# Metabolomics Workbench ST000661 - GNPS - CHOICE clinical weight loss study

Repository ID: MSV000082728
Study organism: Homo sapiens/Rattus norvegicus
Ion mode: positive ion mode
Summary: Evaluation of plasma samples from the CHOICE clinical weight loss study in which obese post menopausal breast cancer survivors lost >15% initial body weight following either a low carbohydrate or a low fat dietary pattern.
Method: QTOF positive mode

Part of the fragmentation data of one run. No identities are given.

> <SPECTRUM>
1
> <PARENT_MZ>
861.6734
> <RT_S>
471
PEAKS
184.0724 = 3
185.0763 = 1
667.5145 = 1
678.6149 = 15
802.6079 = 22
811.6730 = 1
823.6603 = 1
831.6364 = 1
835.6689 = 1
858.9258 = 1
861.6827 = 100
//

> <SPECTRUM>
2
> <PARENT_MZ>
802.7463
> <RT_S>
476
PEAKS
125.0005 = 4
184.0738 = 100
185.0764 = 32
784.6780 = 12
800.1364 = 10
//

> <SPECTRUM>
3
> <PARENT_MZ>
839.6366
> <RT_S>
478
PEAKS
162.9556 = 1
184.0722 = 11
185.0722 = 1
618.6202 = 1
640.5949 = 12
656.5865 = 2
762.5085 = 1
764.5897 = 10
780.5665 = 13
823.6611 = 6
839.6451 = 100
//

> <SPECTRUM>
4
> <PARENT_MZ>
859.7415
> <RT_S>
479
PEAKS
184.0730 = 49
799.4952 = 2
800.6292 = 3
801.6837 = 100
852.6932 = 3
//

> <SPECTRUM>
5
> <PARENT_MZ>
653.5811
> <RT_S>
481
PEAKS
59.0641 = 33
59.0782 = 4
109.1194 = 3
135.1196 = 7
247.2467 = 7
265.2516 = 21
339.2924 = 100
603.5228 = 16
603.5381 = 80
635.6210 = 5
653.5831 = 16
//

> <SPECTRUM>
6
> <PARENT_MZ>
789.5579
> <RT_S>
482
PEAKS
116.9682 = 3
125.0029 = 3
184.0732 = 100
185.0757 = 10
186.0769 = 6
195.0365 = 47
306.2897 = 4
468.3771 = 4
648.5958 = 4
648.6194 = 5
772.4335 = 4
787.0885 = 3
789.5645 = 11
//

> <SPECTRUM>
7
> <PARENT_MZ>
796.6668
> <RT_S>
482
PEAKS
184.0730 = 18
185.9439 = 1
201.0463 = 1
250.2539 = 3
252.2614 = 2
264.2697 = 6
282.2787 = 2
370.3730 = 1
384.3848 = 2
444.3219 = 1
602.5455 = 2
602.5746 = 1
604.5968 = 4
616.6038 = 23
618.6168 = 9
634.6057 = 6
737.4449 = 2
737.5439 = 7
747.4749 = 1
794.0771 = 3
794.1108 = 2
796.6633 = 100
//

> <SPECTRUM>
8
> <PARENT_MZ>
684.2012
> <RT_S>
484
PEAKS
73.0491 = 1
147.0644 = 1
207.0327 = 2
221.0841 = 5
266.9992 = 2
281.0535 = 4
295.1046 = 2
324.9884 = 1
341.0180 = 20
355.0704 = 11
359.0283 = 1
400.9850 = 2
415.0402 = 1
429.0907 = 27
445.1255 = 1
475.0019 = 1
489.0522 = 1
682.0526 = 1
684.2016 = 100
//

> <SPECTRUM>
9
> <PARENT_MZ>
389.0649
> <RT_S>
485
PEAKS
116.9685 = 33
134.9789 = 5
152.9877 = 2
195.0362 = 100
371.0543 = 17
389.0653 = 5
//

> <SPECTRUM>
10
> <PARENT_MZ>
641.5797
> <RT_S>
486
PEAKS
195.0390 = 10
266.2579 = 4
339.2887 = 16
340.2916 = 26
341.2968 = 25
342.2930 = 21
430.3656 = 9
604.5322 = 11
606.5461 = 100
624.5503 = 8
624.5731 = 4
641.5810 = 51
//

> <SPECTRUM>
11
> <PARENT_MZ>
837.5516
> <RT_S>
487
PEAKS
217.0173 = 6
643.5281 = 17
643.5839 = 4
654.6153 = 58
778.6076 = 100
835.0140 = 2
837.5613 = 8
//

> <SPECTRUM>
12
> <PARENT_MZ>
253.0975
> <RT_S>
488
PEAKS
59.0640 = 42
88.9382 = 3
114.9518 = 3
116.9684 = 79
134.9788 = 6
152.9884 = 3
195.0362 = 100
//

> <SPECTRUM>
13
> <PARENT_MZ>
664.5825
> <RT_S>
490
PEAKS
219.1746 = 3
264.2636 = 5
264.2867 = 6
337.2740 = 21
339.2891 = 27
365.3064 = 18
367.3239 = 23
384.1443 = 3
495.2696 = 3
608.4077 = 9
616.5953 = 5
628.5919 = 14
629.5492 = 100
646.6121 = 34
647.5522 = 13
647.5792 = 9
664.5842 = 63
//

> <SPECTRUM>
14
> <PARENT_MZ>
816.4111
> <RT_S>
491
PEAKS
124.9999 = 4
184.0737 = 100
185.0768 = 12
797.6868 = 3
798.6899 = 3
814.1108 = 4
//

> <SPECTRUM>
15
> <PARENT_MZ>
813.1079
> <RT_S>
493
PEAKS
184.0702 = 100
618.1945 = 41
632.6278 = 82
//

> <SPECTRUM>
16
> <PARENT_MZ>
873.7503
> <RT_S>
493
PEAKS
184.0730 = 25
797.6864 = 2
815.6999 = 100
873.7611 = 11
//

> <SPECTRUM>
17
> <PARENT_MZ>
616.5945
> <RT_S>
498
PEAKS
236.2348 = 2
250.2525 = 12
252.2690 = 1
262.2520 = 24
264.2675 = 8
268.2652 = 1
280.2688 = 2
282.2808 = 1
354.3747 = 1
581.5520 = 1
586.5971 = 6
598.5915 = 10
614.6639 = 1
616.6027 = 100
//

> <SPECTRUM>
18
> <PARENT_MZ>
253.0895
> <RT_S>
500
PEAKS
59.0641 = 43
88.9391 = 3
114.9536 = 4
116.9686 = 78
134.9790 = 7
152.9903 = 3
195.0364 = 100
253.0884 = 8
//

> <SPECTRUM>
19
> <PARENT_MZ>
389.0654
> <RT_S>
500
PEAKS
116.9688 = 33
134.9785 = 5
152.9890 = 2
195.0363 = 100
371.0553 = 17
389.0651 = 5
//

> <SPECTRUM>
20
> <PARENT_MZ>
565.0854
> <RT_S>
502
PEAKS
116.9694 = 3
195.0362 = 27
268.9492 = 4
310.9963 = 6
329.0077 = 15
353.0430 = 3
371.0545 = 100
565.0795 = 6
//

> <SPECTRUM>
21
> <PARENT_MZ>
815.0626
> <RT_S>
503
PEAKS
184.0735 = 8
232.9791 = 3
264.2710 = 4
265.2716 = 5
266.2676 = 3
324.9087 = 8
427.0120 = 49
445.0176 = 5
516.9162 = 2
603.0280 = 100
603.4678 = 2
616.6155 = 2
621.0402 = 80
634.6486 = 17
796.6956 = 25
796.7182 = 5
797.0115 = 2
797.0560 = 61
797.1041 = 5
815.0715 = 41
//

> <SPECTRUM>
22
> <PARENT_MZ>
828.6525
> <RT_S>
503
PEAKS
184.0735 = 100
195.0358 = 31
645.4893 = 11
687.6143 = 10
769.4799 = 13
826.0731 = 10
//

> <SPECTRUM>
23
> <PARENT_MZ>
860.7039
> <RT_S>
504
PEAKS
184.0726 = 12
196.0432 = 7
276.2054 = 7
361.2733 = 13
387.2878 = 14
612.6560 = 10
666.6380 = 21
668.6348 = 67
671.6298 = 8
719.6360 = 23
757.5710 = 8
792.6339 = 100
800.4391 = 11
800.4670 = 6
800.4989 = 11
800.5867 = 17
801.4590 = 9
801.5443 = 29
801.6468 = 17
802.6755 = 6
851.6779 = 21
851.6892 = 6
//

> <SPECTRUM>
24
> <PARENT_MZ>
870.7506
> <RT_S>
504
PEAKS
59.0633 = 3
184.0728 = 26
264.2648 = 1
264.2807 = 1
632.6292 = 5
650.6389 = 1
676.6183 = 8
794.6875 = 10
812.6263 = 2
812.6859 = 4
837.6910 = 4
852.7309 = 1
867.9575 = 2
870.7483 = 100
//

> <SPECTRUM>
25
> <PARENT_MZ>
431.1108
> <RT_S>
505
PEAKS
116.9685 = 18
134.9796 = 4
195.0363 = 57
237.0839 = 100
431.1162 = 9
//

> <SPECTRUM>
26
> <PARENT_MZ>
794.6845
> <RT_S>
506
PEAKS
184.0737 = 8
252.2661 = 1
264.2695 = 12
282.2805 = 1
368.4006 = 1
494.3979 = 3
495.3865 = 2
503.4134 = 2
577.5267 = 2
603.5532 = 1
604.5308 = 1
605.5468 = 1
611.5032 = 1
614.6296 = 6
616.6467 = 2
632.6303 = 3
670.6473 = 1
699.2701 = 1
734.4916 = 1
759.6526 = 2
792.0827 = 1
794.6866 = 100
//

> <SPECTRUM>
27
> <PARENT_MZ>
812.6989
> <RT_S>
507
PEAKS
184.0733 = 82
185.0775 = 10
252.2728 = 6
264.2679 = 24
282.2839 = 4
614.6204 = 11
627.5239 = 4
627.5446 = 10
632.6364 = 44
650.6434 = 7
671.6358 = 23
752.6013 = 9
794.6801 = 100
//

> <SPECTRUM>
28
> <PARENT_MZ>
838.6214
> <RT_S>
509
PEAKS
217.0183 = 9
644.5943 = 100
655.6146 = 5
655.6371 = 2
779.6133 = 16
791.5516 = 3
838.6255 = 35
//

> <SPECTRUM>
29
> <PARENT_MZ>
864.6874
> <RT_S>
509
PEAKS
217.0177 = 6
670.6093 = 100
864.6879 = 21
//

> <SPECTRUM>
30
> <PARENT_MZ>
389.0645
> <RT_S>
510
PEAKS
116.9691 = 34
134.9792 = 5
152.9891 = 3
195.0368 = 100
371.0551 = 17
389.0655 = 6
//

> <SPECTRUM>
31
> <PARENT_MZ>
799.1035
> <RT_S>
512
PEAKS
217.0177 = 58
411.0463 = 100
587.0553 = 19
605.0753 = 26
781.0808 = 13
799.1013 = 15
//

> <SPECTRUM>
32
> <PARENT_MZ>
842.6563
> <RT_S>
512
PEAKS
116.9695 = 7
184.0737 = 18
185.0748 = 3
195.0371 = 100
195.0594 = 3
630.6165 = 6
648.6233 = 11
701.6556 = 4
782.5554 = 3
842.6541 = 99
//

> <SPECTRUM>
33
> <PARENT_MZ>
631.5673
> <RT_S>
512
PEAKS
250.2506 = 6
251.2594 = 4
252.2670 = 5
253.2682 = 3
262.2521 = 76
263.2570 = 52
264.2677 = 62
265.2721 = 48
280.2636 = 10
281.2660 = 10
282.2780 = 15
283.2880 = 7
601.6125 = 14
613.6140 = 54
629.6186 = 4
631.5654 = 100
//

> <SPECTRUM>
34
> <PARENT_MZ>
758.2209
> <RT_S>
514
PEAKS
147.0657 = 2
207.0334 = 1
221.0846 = 3
266.9978 = 1
281.0516 = 17
295.1053 = 1
299.0618 = 1
326.9668 = 1
341.0186 = 7
355.0702 = 5
359.0271 = 1
400.9819 = 1
415.0357 = 5
429.0872 = 8
475.0026 = 1
503.1075 = 13
758.2219 = 100
//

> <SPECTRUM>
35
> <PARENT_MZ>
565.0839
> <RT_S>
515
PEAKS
116.9684 = 3
195.0358 = 27
268.9503 = 3
310.9973 = 6
329.0078 = 15
353.0449 = 3
371.0549 = 100
565.0830 = 8
//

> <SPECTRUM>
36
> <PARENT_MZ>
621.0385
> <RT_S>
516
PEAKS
146.8748 = 5
232.9825 = 12
324.9087 = 17
340.9068 = 4
366.9489 = 2
427.0121 = 100
427.0807 = 4
445.0227 = 7
603.0303 = 58
621.0422 = 88
//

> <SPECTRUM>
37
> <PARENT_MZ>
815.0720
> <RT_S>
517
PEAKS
184.0733 = 2
324.9091 = 3
340.9077 = 3
427.0123 = 48
445.0194 = 4
603.0295 = 100
621.0407 = 87
797.0605 = 57
815.0668 = 37
//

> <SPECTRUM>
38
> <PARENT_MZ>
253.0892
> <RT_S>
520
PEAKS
59.0639 = 40
88.9374 = 3
114.9528 = 3
116.9685 = 75
134.9792 = 8
152.9890 = 3
195.0365 = 100
253.0900 = 8
//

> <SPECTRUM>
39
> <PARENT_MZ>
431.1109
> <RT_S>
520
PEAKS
116.9692 = 18
134.9786 = 4
195.0355 = 68
237.0825 = 100
431.1150 = 9
//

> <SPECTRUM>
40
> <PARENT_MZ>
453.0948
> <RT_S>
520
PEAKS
116.9670 = 7
195.0372 = 9
217.0161 = 33
259.0648 = 100
259.0924 = 5
453.0913 = 13
//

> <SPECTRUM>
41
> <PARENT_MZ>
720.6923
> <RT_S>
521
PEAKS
59.0633 = 11
184.0759 = 7
579.5349 = 61
644.6511 = 8
660.6160 = 2
718.4091 = 4
720.6957 = 100
//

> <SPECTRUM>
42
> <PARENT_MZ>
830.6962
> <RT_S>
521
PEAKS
116.9684 = 2
184.0734 = 12
195.0358 = 45
618.6155 = 2
636.6290 = 1
830.6939 = 100
//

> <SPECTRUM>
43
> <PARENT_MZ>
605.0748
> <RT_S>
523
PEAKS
217.0177 = 100
393.0341 = 3
411.0479 = 89
587.0510 = 7
587.0693 = 5
605.0667 = 19
//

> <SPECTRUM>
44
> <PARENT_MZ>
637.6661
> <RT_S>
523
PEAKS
250.2532 = 6
251.2566 = 4
264.2683 = 20
265.2713 = 18
282.2794 = 3
283.2839 = 2
589.6120 = 3
601.6107 = 9
619.6225 = 100
//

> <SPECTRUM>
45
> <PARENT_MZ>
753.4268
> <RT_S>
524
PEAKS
195.0383 = 1
340.0007 = 1
340.0235 = 2
379.3915 = 4
379.4066 = 2
663.4013 = 5
753.4254 = 100
//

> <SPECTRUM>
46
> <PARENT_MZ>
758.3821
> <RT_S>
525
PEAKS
124.9991 = 4
184.0734 = 100
281.0570 = 5
341.0101 = 3
355.0695 = 2
503.1129 = 8
758.3793 = 50
//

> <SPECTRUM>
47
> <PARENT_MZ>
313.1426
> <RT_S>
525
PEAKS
91.0551 = 65
119.0884 = 5
121.0295 = 4
121.0637 = 4
149.0224 = 100
150.8450 = 4
152.0080 = 4
205.0885 = 15
253.2172 = 17
271.2205 = 4
295.2125 = 3
313.1407 = 11
//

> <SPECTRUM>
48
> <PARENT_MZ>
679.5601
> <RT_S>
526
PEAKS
59.0649 = 13
59.0834 = 9
81.0723 = 4
131.0925 = 3
293.2115 = 44
311.2198 = 28
339.2823 = 13
369.3513 = 100
380.3314 = 31
581.5488 = 5
644.5781 = 6
644.6103 = 17
679.5608 = 67
//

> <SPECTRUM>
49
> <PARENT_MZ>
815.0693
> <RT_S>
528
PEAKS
324.9082 = 5
427.0118 = 57
445.0251 = 4
560.9849 = 3
603.0293 = 100
621.0396 = 98
797.0589 = 68
815.0677 = 51
//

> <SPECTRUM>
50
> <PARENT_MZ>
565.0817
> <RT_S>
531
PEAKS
116.9691 = 3
195.0361 = 26
268.9510 = 4
310.9971 = 5
329.0085 = 15
353.0438 = 3
371.0549 = 100
565.0850 = 8
//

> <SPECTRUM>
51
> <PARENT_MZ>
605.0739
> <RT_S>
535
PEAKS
217.0180 = 100
409.7715 = 3
411.0462 = 78
587.0477 = 3
605.0690 = 13
//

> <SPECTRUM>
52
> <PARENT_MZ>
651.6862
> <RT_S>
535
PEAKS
252.2692 = 3
264.2690 = 29
265.2726 = 22
282.2803 = 4
283.2827 = 3
603.6260 = 3
615.6259 = 10
633.6381 = 100
//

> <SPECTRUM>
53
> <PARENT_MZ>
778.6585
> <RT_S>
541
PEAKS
193.0168 = 5
209.0120 = 3
221.0479 = 28
237.0452 = 4
278.2856 = 5
461.2933 = 6
473.3323 = 31
489.3245 = 3
710.3828 = 6
710.4139 = 3
713.5814 = 4
725.6126 = 10
731.5825 = 4
741.3002 = 3
743.6240 = 100
760.6564 = 5
761.6514 = 6
778.6598 = 66
//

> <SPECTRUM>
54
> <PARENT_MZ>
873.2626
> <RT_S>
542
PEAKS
59.0634 = 9
281.0492 = 7
355.0729 = 2
618.0106 = 5
677.1420 = 5
873.2611 = 100
//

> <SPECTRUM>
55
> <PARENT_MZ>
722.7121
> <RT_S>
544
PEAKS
59.0639 = 13
278.2852 = 2
425.3651 = 1
451.2172 = 1
452.2203 = 1
505.4313 = 1
521.4541 = 1
581.5431 = 1
646.6467 = 3
646.6717 = 2
664.6551 = 1
704.6912 = 1
705.4909 = 1
720.4514 = 1
722.7125 = 100
//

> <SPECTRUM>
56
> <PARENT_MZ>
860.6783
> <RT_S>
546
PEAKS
184.0738 = 6
195.0345 = 11
196.0392 = 3
257.2152 = 4
337.2862 = 2
541.4268 = 16
549.4900 = 5
561.4515 = 17
563.4626 = 21
565.4771 = 4
573.4836 = 7
575.5034 = 6
587.4758 = 8
589.4918 = 8
595.4848 = 3
601.5239 = 15
615.4940 = 7
843.6518 = 4
843.7095 = 16
858.0031 = 4
858.7200 = 4
860.6847 = 100
//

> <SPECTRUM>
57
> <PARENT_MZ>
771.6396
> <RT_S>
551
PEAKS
59.0637 = 3
184.0720 = 5
184.0884 = 1
325.2004 = 2
478.2039 = 1
482.1984 = 1
489.3662 = 1
502.3909 = 1
515.4185 = 2
664.3747 = 2
689.5771 = 3
705.4847 = 1
706.4528 = 4
711.4903 = 2
711.5718 = 12
713.5970 = 1
730.4246 = 7
736.5005 = 3
736.5347 = 1
754.5057 = 1
754.5398 = 2
771.6302 = 100
//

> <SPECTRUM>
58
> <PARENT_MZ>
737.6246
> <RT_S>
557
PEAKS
59.0645 = 4
178.9990 = 2
431.2831 = 2
432.2916 = 2
437.3639 = 4
438.3670 = 3
439.3780 = 3
440.3836 = 6
463.3730 = 3
464.3835 = 6
466.3977 = 2
520.4471 = 3
521.4531 = 3
522.4648 = 2
550.4832 = 2
576.5016 = 6
579.5388 = 4
684.5704 = 2
702.5742 = 12
719.6072 = 2
720.5983 = 3
737.6356 = 100
//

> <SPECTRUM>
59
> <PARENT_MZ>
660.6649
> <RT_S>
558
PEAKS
252.2673 = 1
252.2904 = 1
264.2690 = 23
278.2789 = 1
280.2977 = 1
282.2797 = 4
282.3021 = 1
292.3019 = 11
310.3134 = 2
630.6420 = 2
642.6581 = 8
660.6617 = 100
//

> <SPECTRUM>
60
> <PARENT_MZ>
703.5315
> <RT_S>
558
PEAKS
67.0580 = 10
175.1469 = 7
184.0766 = 80
245.2344 = 4
301.2128 = 22
377.2633 = 5
385.2320 = 12
509.2993 = 63
687.5544 = 100
//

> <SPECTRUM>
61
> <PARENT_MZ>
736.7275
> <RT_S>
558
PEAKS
59.0654 = 7
179.0005 = 14
370.3540 = 5
431.2852 = 22
437.3626 = 24
439.3760 = 14
463.3772 = 24
465.3913 = 14
491.4032 = 8
493.4325 = 5
521.4557 = 11
549.4847 = 27
575.5067 = 9
577.5195 = 24
603.5439 = 6
683.5685 = 14
701.5772 = 51
701.6216 = 10
718.5897 = 3
718.6168 = 5
719.5861 = 10
736.7283 = 100
//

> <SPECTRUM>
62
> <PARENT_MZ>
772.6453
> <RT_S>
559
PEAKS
161.1320 = 2
184.0736 = 12
463.3610 = 1
473.3631 = 2
499.3803 = 11
501.3955 = 14
527.4009 = 1
527.4198 = 1
549.4878 = 39
687.5631 = 4
707.4592 = 1
754.5353 = 1
770.2217 = 1
772.6420 = 100
//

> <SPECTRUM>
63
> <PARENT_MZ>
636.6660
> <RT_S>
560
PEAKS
83.0867 = 1
267.1956 = 7
268.1977 = 1
268.2992 = 23
286.3095 = 8
339.2923 = 1
368.3925 = 15
618.6514 = 35
636.6644 = 100
//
